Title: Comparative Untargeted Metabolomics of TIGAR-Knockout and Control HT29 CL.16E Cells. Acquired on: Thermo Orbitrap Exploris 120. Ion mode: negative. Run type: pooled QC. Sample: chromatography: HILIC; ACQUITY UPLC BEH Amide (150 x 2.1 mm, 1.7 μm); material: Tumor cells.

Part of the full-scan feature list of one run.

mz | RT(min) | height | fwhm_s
505.1403 | 3.67 | 2.4e5 | 2
644.0707 | 3.67 | 2.0e5 | 2
439.0224 | 3.67 | 1.8e5 | 3
402.0891 | 3.67 | 1.7e5 | 7
412.1201 | 3.67 | 1.3e5 | 3
482.0900 | 3.67 | 1.3e5 | 3
663.0198 | 3.67 | 1.3e5 | 2
483.2458 | 3.67 | 1.2e5 | 2
570.0344 | 3.67 | 1.1e5 | 2
495.9981 | 3.68 | 6.6e5 | 3
561.1679 | 3.68 | 6.5e5 | 2
469.1415 | 3.68 | 6.4e5 | 3
640.0769 | 3.68 | 6.3e5 | 2
456.9850 | 3.68 | 6.1e5 | 3
423.0475 | 3.68 | 6.1e5 | 2
425.1228 | 3.68 | 3.9e5 | 3
499.9918 | 3.68 | 3.3e5 | 3
431.1491 | 3.68 | 3.3e5 | 9
403.1831 | 3.68 | 3.1e5 | 2
506.1026 | 3.68 | 2.9e5 | 3
477.0136 | 3.68 | 2.3e5 | 2
463.1283 | 3.68 | 2.3e5 | 2
534.1681 | 3.68 | 2.3e5 | 2
540.1788 | 3.68 | 2.0e5 | 4
490.1302 | 3.68 | 1.8e5 | 2
494.9606 | 3.68 | 1.6e5 | 3
445.0758 | 3.68 | 1.6e5 | 3
711.9875 | 3.68 | 1.6e5 | 2
411.0576 | 3.68 | 1.5e5 | 2
402.1433 | 3.68 | 1.5e5 | 3
421.2260 | 3.68 | 1.5e5 | 6
393.1213 | 3.68 | 1.5e5 | 6
482.1249 | 3.68 | 1.5e5 | 3
477.1456 | 3.68 | 1.4e5 | 2
521.1738 | 3.68 | 1.3e5 | 3
520.1407 | 3.68 | 1.3e5 | 2
544.2182 | 3.68 | 1.3e5 | 3
481.9998 | 3.68 | 1.2e5 | 3
464.1153 | 3.68 | 1.2e5 | 2
434.1040 | 3.68 | 1.2e5 | 2
534.0970 | 3.69 | 2.3e5 | 3
533.1129 | 3.69 | 2.0e5 | 2
446.1808 | 3.69 | 1.3e5 | 3
782.3738 | 3.69 | 1.2e5 | 3
570.0795 | 3.69 | 3.0e5 | 3
501.0862 | 3.69 | 2.5e5 | 3
449.1603 | 3.69 | 1.4e5 | 23
449.0805 | 3.70 | 6.3e5 | 2
516.0864 | 3.70 | 5.5e5 | 2
473.2823 | 3.70 | 4.3e5 | 2
583.0336 | 3.70 | 2.9e5 | 2
488.0916 | 3.70 | 2.7e5 | 7
584.0330 | 3.70 | 2.3e5 | 2
585.0304 | 3.70 | 2.1e5 | 2
619.3100 | 3.70 | 2.0e5 | 3
582.0352 | 3.70 | 1.6e5 | 2
597.3048 | 3.70 | 1.6e5 | 2
550.0729 | 3.70 | 1.4e5 | 5
491.1703 | 3.70 | 6.0e5 | 3
430.0842 | 3.70 | 4.2e5 | 1
500.0818 | 3.70 | 3.7e5 | 2
583.3337 | 3.70 | 2.6e5 | 3
464.1715 | 3.70 | 2.5e5 | 2
712.3772 | 3.70 | 2.4e5 | 1
390.9997 | 3.70 | 1.4e5 | 2
562.2072 | 3.70 | 1.3e5 | 2
534.0201 | 3.70 | 1.2e5 | 1
452.0814 | 3.71 | 2.0e5 | 1
418.0858 | 3.71 | 1.9e5 | 2
597.2675 | 3.72 | 1.2e5 | 3
486.0755 | 3.72 | 1.1e5 | 6
434.2140 | 3.72 | 4.2e5 | 2
479.0108 | 3.72 | 1.2e5 | 3
553.0572 | 3.73 | 2.7e5 | 3
595.0430 | 3.73 | 2.3e5 | 2
642.0717 | 3.73 | 1.9e5 | 4
477.0151 | 3.73 | 1.1e5 | 3
484.7769 | 3.73 | 2.8e5 | 2
450.0640 | 3.73 | 2.0e5 | 2
529.0810 | 3.73 | 1.7e5 | 3
440.2149 | 3.73 | 1.7e5 | 2
594.1399 | 3.73 | 1.4e5 | 1
593.0793 | 3.73 | 1.1e5 | 2
970.5612 | 3.74 | 5.1e5 | 2
510.0835 | 3.74 | 4.3e5 | 3
419.0697 | 3.74 | 1.7e5 | 3
623.3096 | 3.74 | 1.3e5 | 3
640.0745 | 3.75 | 3.7e5 | 3
601.1119 | 3.75 | 3.1e5 | 2
822.1500 | 3.75 | 2.2e5 | 2
518.0812 | 3.75 | 5.3e5 | 2
538.0668 | 3.75 | 3.6e5 | 3
618.0915 | 3.75 | 3.4e5 | 2
602.0938 | 3.75 | 2.9e5 | 2
511.0670 | 3.75 | 2.8e5 | 3
581.0969 | 3.75 | 2.6e5 | 2
635.0718 | 3.75 | 1.2e5 | 2
619.0718 | 3.75 | 1.2e5 | 2
603.3452 | 3.79 | 1.3e5 | 3
405.0550 | 3.79 | 1.2e5 | 2
